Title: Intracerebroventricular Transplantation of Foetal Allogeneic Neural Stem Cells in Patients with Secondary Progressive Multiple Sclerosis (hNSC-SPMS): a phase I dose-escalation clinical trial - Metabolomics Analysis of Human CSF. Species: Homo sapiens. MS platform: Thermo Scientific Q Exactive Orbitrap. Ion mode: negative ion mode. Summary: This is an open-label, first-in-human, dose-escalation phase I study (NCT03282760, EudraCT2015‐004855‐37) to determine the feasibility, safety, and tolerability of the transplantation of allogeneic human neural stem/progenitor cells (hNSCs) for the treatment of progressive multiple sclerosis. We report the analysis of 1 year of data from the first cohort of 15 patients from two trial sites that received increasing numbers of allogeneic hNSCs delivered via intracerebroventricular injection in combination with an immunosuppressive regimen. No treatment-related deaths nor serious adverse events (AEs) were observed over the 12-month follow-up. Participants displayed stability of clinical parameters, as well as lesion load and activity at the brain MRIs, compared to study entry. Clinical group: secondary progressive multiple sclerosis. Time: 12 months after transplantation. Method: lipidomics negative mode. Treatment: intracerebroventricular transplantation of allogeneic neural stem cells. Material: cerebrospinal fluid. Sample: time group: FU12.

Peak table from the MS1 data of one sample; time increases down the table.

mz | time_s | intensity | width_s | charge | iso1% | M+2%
437.2088 | 288 | 5.8e3 | 2 | - | - | -
532.9824 | 288 | 5.3e3 | 4 | - | - | -
449.0438 | 289 | 2.1e4 | 7 | 1 | 38 | -
432.1240 | 289 | 1.8e4 | 14 | - | - | -
596.1013 | 289 | 1.3e4 | 10 | - | - | -
243.0534 | 289 | 1.0e4 | 13 | - | - | -
146.0237 | 289 | 7.9e3 | 10 | - | - | -
298.2473 | 289 | 7.8e3 | 10 | - | - | -
368.9768 | 289 | 7.6e3 | 8 | - | - | -
264.1820 | 289 | 7.4e3 | 3 | - | - | -
612.1338 | 289 | 7.4e3 | 5 | - | - | -
377.0040 | 289 | 6.7e3 | 4 | - | - | -
143.0816 | 289 | 5.9e3 | 3 | - | - | -
491.0902 | 289 | 5.5e3 | 3 | - | - | -
389.2914 | 289 | 3.3e4 | 8 | 1 | 22 | -
611.1329 | 289 | 1.1e4 | 7 | - | - | -
361.2601 | 289 | 7.8e3 | 3 | - | - | -
352.9822 | 289 | 7.8e3 | 4 | - | - | -
316.0581 | 289 | 7.7e3 | 4 | - | - | -
525.1330 | 289 | 7.5e3 | 10 | - | - | -
283.1920 | 289 | 7.2e3 | 11 | - | - | -
299.2594 | 289 | 6.8e3 | 3 | - | - | -
328.9847 | 290 | 2.9e4 | 13 | - | - | -
387.0978 | 290 | 1.6e4 | 10 | - | - | -
449.0623 | 290 | 1.0e4 | 6 | - | - | -
270.9791 | 290 | 8.2e3 | 5 | - | - | -
182.8609 | 290 | 7.0e3 | 8 | - | - | -
655.1235 | 290 | 5.1e3 | 3 | - | - | -
671.1002 | 290 | 3.9e4 | 8 | 1 | 66 | -
145.0860 | 290 | 7.2e3 | 8 | - | - | -
222.6792 | 290 | 1.2e4 | 5 | - | - | -
434.9488 | 291 | 9.7e3 | 14 | - | - | -
448.0833 | 291 | 9.0e3 | 3 | - | - | -
208.0975 | 291 | 7.0e3 | 5 | - | - | -
196.9015 | 291 | 9.7e3 | 11 | - | - | -
179.0559 | 291 | 8.2e3 | 13 | - | - | -
201.0615 | 292 | 9.8e3 | 10 | - | - | -
334.8966 | 292 | 6.8e3 | 8 | - | - | -
196.0611 | 292 | 5.8e3 | 4 | - | - | -
254.2207 | 293 | 6.5e3 | 5 | - | - | -
142.0499 | 293 | 8.1e3 | 9 | - | - | -
176.8582 | 293 | 6.9e3 | 8 | - | - | -
163.0605 | 293 | 6.5e3 | 8 | - | - | -
181.0612 | 293 | 5.2e3 | 5 | - | - | -
219.1250 | 293 | 5.5e3 | 5 | - | - | -
180.0660 | 293 | 5.4e3 | 6 | - | - | -
226.0071 | 293 | 5.2e3 | 3 | - | - | -
302.9171 | 294 | 6.7e3 | 7 | - | - | -
359.0480 | 294 | 5.5e3 | 4 | - | - | -
161.9127 | 294 | 7.4e3 | 6 | - | - | -
310.9354 | 295 | 9.5e3 | 12 | - | - | -
266.8624 | 295 | 7.2e3 | 10 | - | - | -
212.0926 | 295 | 5.4e3 | 3 | - | - | -
269.8614 | 295 | 8.3e3 | 8 | - | - | -
316.8907 | 296 | 6.7e3 | 5 | - | - | -
301.0061 | 297 | 6.6e3 | 3 | - | - | -
205.0066 | 297 | 5.8e3 | 5 | - | - | -
